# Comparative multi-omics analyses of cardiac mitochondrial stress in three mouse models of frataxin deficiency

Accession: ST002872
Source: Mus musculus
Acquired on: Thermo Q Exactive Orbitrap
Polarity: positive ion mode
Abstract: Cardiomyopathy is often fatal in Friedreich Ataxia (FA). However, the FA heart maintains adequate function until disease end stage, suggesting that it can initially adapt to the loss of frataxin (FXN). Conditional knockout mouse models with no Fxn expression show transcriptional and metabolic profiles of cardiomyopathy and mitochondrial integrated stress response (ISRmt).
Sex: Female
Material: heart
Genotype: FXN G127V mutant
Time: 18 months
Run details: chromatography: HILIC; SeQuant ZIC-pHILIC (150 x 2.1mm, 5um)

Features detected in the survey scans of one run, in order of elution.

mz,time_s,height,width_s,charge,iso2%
219.137,361,6.9e4,10,-,-
102.034,361,6.1e4,10,-,-
323.040,361,3.9e4,51,-,-
216.171,363,3.6e5,10,1,-
225.072,363,1.4e5,49,-,-
87.044,363,1.2e5,17,-,-
196.108,363,1.1e5,11,-,-
406.053,363,5.2e4,14,-,-
113.035,363,4.6e4,19,-,-
188.035,363,4.6e4,10,-,-
327.067,364,1.2e5,16,-,-
289.040,364,1.2e5,14,-,-
248.164,364,5.0e4,68,-,-
161.071,364,4.8e4,51,-,-
226.082,364,4.5e4,14,-,-
190.050,364,4.3e4,54,-,-
156.113,364,4.0e4,18,-,-
183.062,365,1.2e5,56,-,-
368.094,365,1.2e5,16,-,-
207.078,365,1.0e5,55,1,-
188.092,365,8.7e4,13,-,-
325.017,365,7.8e4,15,-,-
343.045,365,7.7e4,16,1,-
316.187,365,7.2e4,25,-,-
199.108,365,6.1e4,20,-,-
70.064,365,4.7e4,15,-,-
254.175,365,4.7e4,39,-,-
568.120,365,4.6e4,10,-,-
390.076,365,4.6e4,13,-,-
312.192,365,4.1e4,64,-,-
384.071,367,2.2e5,18,1,-
387.046,367,6.5e4,11,-,-
210.074,367,4.4e4,6,-,-
192.087,367,3.6e4,23,-,-
196.035,367,3.3e4,8,-,-
587.113,367,3.3e4,8,-,-
105.042,368,4.5e5,15,-,-
208.075,368,1.8e5,60,-,-
234.133,368,1.2e5,13,-,-
225.030,368,1.1e5,46,-,-
263.136,368,9.6e4,16,-,-
229.177,368,8.6e4,4,-,-
72.081,368,7.2e4,49,-,-
215.139,368,6.8e4,15,-,-
242.151,368,6.7e4,15,-,-
193.002,368,5.8e4,65,-,-
194.085,368,4.7e4,70,-,-
360.027,368,4.6e4,14,-,-
220.133,368,4.4e4,15,-,-
267.058,368,4.2e4,10,-,-
248.064,368,3.9e4,9,-,-
386.265,368,3.8e4,8,-,-
150.058,368,3.5e4,18,-,-
416.097,368,3.3e4,8,-,-
158.012,368,3.3e4,56,-,-
197.027,368,3.2e4,11,-,-
117.102,369,9.7e4,23,-,-
189.073,369,7.6e4,9,-,-
199.001,369,6.9e4,90,-,-
759.222,369,5.4e4,232,-,-
320.096,369,3.3e4,15,-,-
229.139,370,3.6e5,14,-,-
175.045,370,2.0e5,13,-,-
229.132,370,1.5e5,5,-,-
469.302,370,1.5e5,10,1,-
150.091,370,7.3e4,46,-,-
184.045,370,4.7e4,26,-,-
175.087,370,4.7e4,16,-,-
223.052,370,4.3e4,66,-,-
125.083,370,4.1e4,11,-,-
180.978,370,4.0e4,44,-,-
218.069,370,3.9e4,9,-,-
213.004,370,3.7e4,9,-,-
134.060,372,3.4e5,18,-,-
232.049,372,2.8e5,13,1,-
267.111,372,1.7e5,14,-,-
216.072,372,1.6e5,11,-,-
72.080,372,1.2e5,15,-,-
132.077,372,6.6e4,5,-,-
357.213,372,5.3e4,15,-,-
281.029,372,3.6e4,40,-,-
373.322,372,3.5e4,22,-,-
202.143,372,3.4e4,10,-,-
166.052,373,2.1e5,59,-,-
199.039,373,1.6e5,64,-,-
191.023,373,1.3e5,11,-,-
70.065,373,1.2e5,15,-,-
374.265,373,9.0e4,11,-,-
368.149,373,8.1e4,10,-,-
257.980,373,7.2e4,19,-,-
239.019,373,7.2e4,38,-,-
207.081,373,6.3e4,46,-,-
163.050,373,5.8e4,54,-,-
189.123,373,5.6e4,18,-,-
162.128,373,5.2e4,25,-,-
292.163,373,4.3e4,8,-,-
434.195,373,4.3e4,10,-,-
240.065,373,4.1e4,6,-,-
299.007,373,4.1e4,13,-,-
165.103,373,3.8e4,11,-,-
385.037,373,3.5e4,8,-,-
142.086,374,1.3e5,21,-,-
298.115,374,4.5e4,10,-,-
352.171,374,3.9e4,10,-,-
188.107,374,3.3e4,13,-,-
188.029,375,6.9e4,13,-,-
286.176,375,6.5e4,18,-,-
125.090,375,4.5e4,32,-,-
294.228,375,4.1e4,10,-,-
259.190,375,3.7e4,55,-,-
686.200,375,3.7e4,8,-,-
239.128,375,3.6e4,25,-,-
178.035,375,3.4e4,13,-,-
143.118,377,4.7e4,49,-,-
182.104,378,6.8e4,18,-,-
264.065,378,4.1e4,6,-,-
178.072,379,1.4e5,18,-,-
204.123,379,1.2e5,19,-,-
283.071,379,7.0e4,11,-,-
218.045,379,5.0e4,31,-,-
353.023,379,5.0e4,9,-,-
103.131,379,4.4e4,10,-,-
127.123,380,8.8e4,20,-,-
137.040,380,8.5e4,9,-,-
83.058,380,4.6e4,33,-,-
200.128,382,3.5e5,27,-,-
210.149,382,1.8e5,34,-,-
154.072,382,4.0e4,17,-,-
298.163,382,3.6e4,9,-,-
138.043,383,1.7e5,19,-,-
166.123,383,1.4e5,31,-,-
159.043,383,1.1e5,12,-,-
231.084,383,7.5e4,10,-,-
246.134,383,7.3e4,17,-,-
235.013,383,5.4e4,13,-,-
119.035,383,4.6e4,18,-,-
286.099,383,4.2e4,8,-,-
301.139,383,3.7e4,11,-,-
295.066,384,3.8e5,13,1,-
180.102,384,9.1e4,41,-,-
196.064,384,8.3e4,14,-,-
149.540,384,7.6e4,13,-,-
273.084,384,6.7e4,10,-,-
160.025,384,5.7e4,15,-,-
168.546,384,4.3e4,6,-,-
111.092,384,3.9e4,36,-,-
175.002,385,3.7e5,14,-,-
276.040,385,2.4e5,14,1,-
181.010,385,1.5e5,15,-,-
295.046,385,1.4e5,14,-,-
165.062,385,1.1e5,23,-,-
192.105,385,1.1e5,14,-,-
279.069,385,1.0e5,14,-,-
137.051,385,8.6e4,15,-,-
247.064,385,7.5e4,24,-,-
242.064,385,7.4e4,26,-,-
274.165,385,7.3e4,23,-,-
371.052,385,5.9e4,8,-,-
271.002,385,4.0e4,11,-,-
317.017,385,3.5e4,10,-,-
177.000,385,3.2e4,11,-,-
201.038,387,9.9e4,26,-,-
205.040,387,7.8e4,23,-,-
189.062,387,7.4e4,19,-,-
246.087,387,6.6e4,24,-,-
137.050,387,6.2e4,18,-,-
298.022,387,4.6e4,18,-,-
255.028,387,4.3e4,15,-,-
343.198,387,4.2e4,18,-,-
83.063,387,4.0e4,22,-,-
279.015,387,3.7e4,14,-,-
206.037,387,3.5e4,18,-,-
100.029,387,3.4e4,14,-,-
113.051,388,2.6e5,14,-,-
195.099,388,1.7e5,14,-,-
205.060,388,1.4e5,24,-,-
164.067,388,1.4e5,32,-,-
111.046,388,9.5e4,14,-,-
176.128,388,9.3e4,18,-,-
116.107,388,9.2e4,26,-,-
239.051,388,8.1e4,26,-,-
269.107,388,7.0e4,8,-,-
263.095,388,5.3e4,22,-,-
227.223,388,4.8e4,32,-,-
194.996,388,4.4e4,22,-,-
110.029,388,4.0e4,13,-,-
179.082,388,3.5e4,31,-,-
130.543,389,4.5e5,14,-,-
132.050,389,2.6e5,14,-,-
121.072,389,2.4e5,14,-,-
122.547,389,2.4e5,15,-,-
126.022,389,1.9e5,8,-,-
141.553,389,1.5e5,15,-,-
139.098,389,1.3e5,14,-,-
123.553,389,9.0e4,14,-,-
162.112,389,8.5e4,6,-,-
147.076,389,7.4e4,10,-,-
103.548,389,7.3e4,15,-,-
140.046,389,7.2e4,13,-,-
172.119,389,5.4e4,9,-,-
